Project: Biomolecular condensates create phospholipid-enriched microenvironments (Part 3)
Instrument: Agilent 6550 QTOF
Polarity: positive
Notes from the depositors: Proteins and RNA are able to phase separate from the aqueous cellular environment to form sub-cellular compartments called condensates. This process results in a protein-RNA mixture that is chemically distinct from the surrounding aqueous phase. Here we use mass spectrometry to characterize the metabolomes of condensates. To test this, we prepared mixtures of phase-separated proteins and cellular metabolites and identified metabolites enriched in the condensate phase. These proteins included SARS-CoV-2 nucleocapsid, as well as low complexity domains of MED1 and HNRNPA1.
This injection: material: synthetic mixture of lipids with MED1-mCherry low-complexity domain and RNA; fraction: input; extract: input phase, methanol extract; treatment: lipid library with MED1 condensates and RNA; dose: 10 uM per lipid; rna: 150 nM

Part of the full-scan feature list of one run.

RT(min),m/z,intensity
1.07,222.149,1.7e4
1.07,281.210,1.6e4
1.07,367.321,1.6e4
1.09,267.196,3.1e4
1.09,342.228,3.1e4
1.09,323.185,3.0e4
1.09,349.346,2.6e4
1.09,330.266,2.3e4
1.09,308.188,2.2e4
1.09,325.310,2.0e4
1.09,123.080,1.9e4
1.09,316.250,1.9e4
1.09,554.463,1.8e4
1.09,341.197,1.7e4
1.09,232.155,1.7e4
1.09,383.352,1.6e4
1.09,179.107,1.5e4
1.09,353.341,1.5e4
1.11,283.263,3.9e4
1.11,285.207,3.7e4
1.11,299.258,3.7e4
1.11,285.242,3.5e4
1.11,299.223,3.2e4
1.11,195.138,3.1e4
1.11,317.056,3.1e4
1.11,327.289,3.0e4
1.11,327.254,2.7e4
1.11,540.447,2.6e4
1.11,181.122,2.5e4
1.11,230.175,2.3e4
1.11,163.075,2.2e4
1.11,251.200,2.2e4
1.11,259.157,2.1e4
1.11,253.179,2.0e4
1.11,267.160,2.0e4
1.11,343.287,1.9e4
1.11,254.140,1.9e4
1.11,272.223,1.9e4
1.11,265.181,1.9e4
1.11,265.216,1.8e4
1.11,261.242,1.8e4
1.11,279.269,1.7e4
1.11,327.078,1.7e4
1.11,264.196,1.5e4
1.12,325.273,3.4e4
1.12,416.215,3.0e4
1.12,314.271,2.5e4
1.12,211.133,2.1e4
1.12,372.315,2.1e4
1.12,287.226,2.0e4
1.12,197.118,1.9e4
1.12,95.085,1.9e4
1.12,369.336,1.9e4
1.12,328.212,1.9e4
1.12,344.281,1.8e4
1.12,357.302,1.7e4
1.12,279.231,1.7e4
1.12,281.248,1.7e4
1.12,287.186,1.7e4
1.12,313.145,1.7e4
1.12,169.086,1.7e4
1.12,153.092,1.5e4
1.12,228.232,1.5e4
1.12,123.044,1.4e4
1.14,297.279,4.0e4
1.14,271.191,3.8e4
1.14,213.149,3.7e4
1.14,313.237,3.6e4
1.14,512.417,3.5e4
1.14,236.128,3.2e4
1.14,243.159,3.0e4
1.14,271.226,3.0e4
1.14,341.305,2.8e4
1.14,311.294,2.7e4
1.14,246.171,2.5e4
1.14,309.171,2.5e4
1.14,355.320,2.4e4
1.14,267.229,2.3e4
1.14,199.134,2.3e4
1.14,284.295,2.2e4
1.14,253.216,2.2e4
1.14,183.102,2.2e4
1.14,301.239,2.1e4
1.14,363.362,2.0e4
1.14,289.251,2.0e4
1.14,328.287,2.0e4
1.14,273.208,1.9e4
1.14,329.271,1.9e4
1.14,225.184,1.8e4
1.14,239.200,1.8e4
1.14,629.153,1.8e4
1.14,258.207,1.8e4
1.14,216.159,1.8e4
1.14,181.050,1.8e4
1.14,526.432,1.8e4
1.14,275.164,1.7e4
1.14,278.211,1.6e4
1.14,185.118,1.5e4
1.14,199.097,1.5e4
1.14,250.183,1.5e4
1.14,473.265,1.4e4
1.16,149.060,3.4e4
1.16,229.144,2.7e4
1.16,257.211,2.7e4
1.16,223.169,2.5e4
1.16,256.263,2.3e4
1.16,167.107,2.3e4
1.16,161.096,2.2e4
1.16,342.302,2.1e4
1.16,265.253,2.0e4
1.16,309.205,1.9e4
1.16,267.124,1.9e4
1.16,220.144,1.7e4
1.16,288.220,1.6e4
1.16,273.176,1.6e4
1.16,200.129,1.6e4
1.16,219.102,1.6e4
1.16,598.489,1.4e4
1.17,518.339,3.5e4
1.17,556.442,3.0e4
1.17,584.473,2.2e4
1.17,570.456,1.8e4
1.19,623.328,4.0e4
1.19,431.235,3.2e4
1.22,331.054,4.1e4
1.22,368.255,3.7e4
1.22,322.133,2.2e4
1.24,381.986,2.8e4
1.27,853.379,3.7e4
1.27,219.174,1.6e4
1.31,1338.081,1.2e4
1.31,1336.576,1.1e4
1.32,31.497,2.3e4
1.32,31.556,2.2e4
1.32,31.616,1.7e4
1.32,31.437,1.5e4
1.32,1342.925,1.4e4
1.32,30.553,1.4e4
1.32,30.611,1.3e4
1.32,30.670,1.0e4
1.32,30.494,8.9e3
1.32,683.314,8.1e3
1.34,902.897,3.2e4
1.34,623.386,1.9e4
1.34,695.444,1.6e4
1.34,1220.544,9.5e3
1.34,475.302,8.6e3
1.34,655.284,8.2e3
1.34,607.391,7.5e3
1.36,943.421,3.9e4
1.36,647.459,2.7e4
1.36,611.183,1.4e4
1.36,586.439,1.2e4
1.36,758.029,1.1e4
1.36,627.251,8.2e3
1.36,482.407,7.1e3
1.36,907.349,6.7e3
1.36,358.296,5.7e3
1.37,221.172,6.9e3
1.37,221.152,6.5e3
1.37,267.230,6.2e3
1.39,189.112,3.8e4
1.39,149.096,3.2e4
1.42,767.507,3.0e4
1.44,254.211,3.8e4
1.44,407.301,2.1e4
1.46,668.350,3.0e4
1.46,242.176,2.8e4
1.46,163.148,2.8e4
1.46,181.158,2.3e4
1.49,647.644,3.6e4
1.49,673.660,3.2e4
1.50,312.325,2.9e4
1.50,408.308,2.5e4
1.50,432.239,2.3e4
1.50,284.294,2.2e4
1.52,409.282,3.3e4
1.52,333.299,3.3e4
1.52,324.289,2.9e4
1.52,319.297,2.5e4
1.52,404.208,2.5e4
1.52,282.278,2.4e4
1.52,372.238,2.2e4
1.52,326.305,2.0e4
1.54,308.294,4.1e4
1.54,354.228,3.4e4
1.54,422.383,3.4e4
1.54,298.274,2.9e4
1.54,927.426,2.1e4
1.54,348.289,2.0e4
1.54,274.165,1.8e4
1.54,256.262,1.7e4
1.54,412.388,1.5e4
1.55,329.196,3.0e4
1.55,408.368,2.9e4
1.55,249.184,2.8e4
1.55,225.194,2.7e4
1.55,366.300,2.5e4
1.55,871.379,2.2e4
1.55,400.305,1.7e4
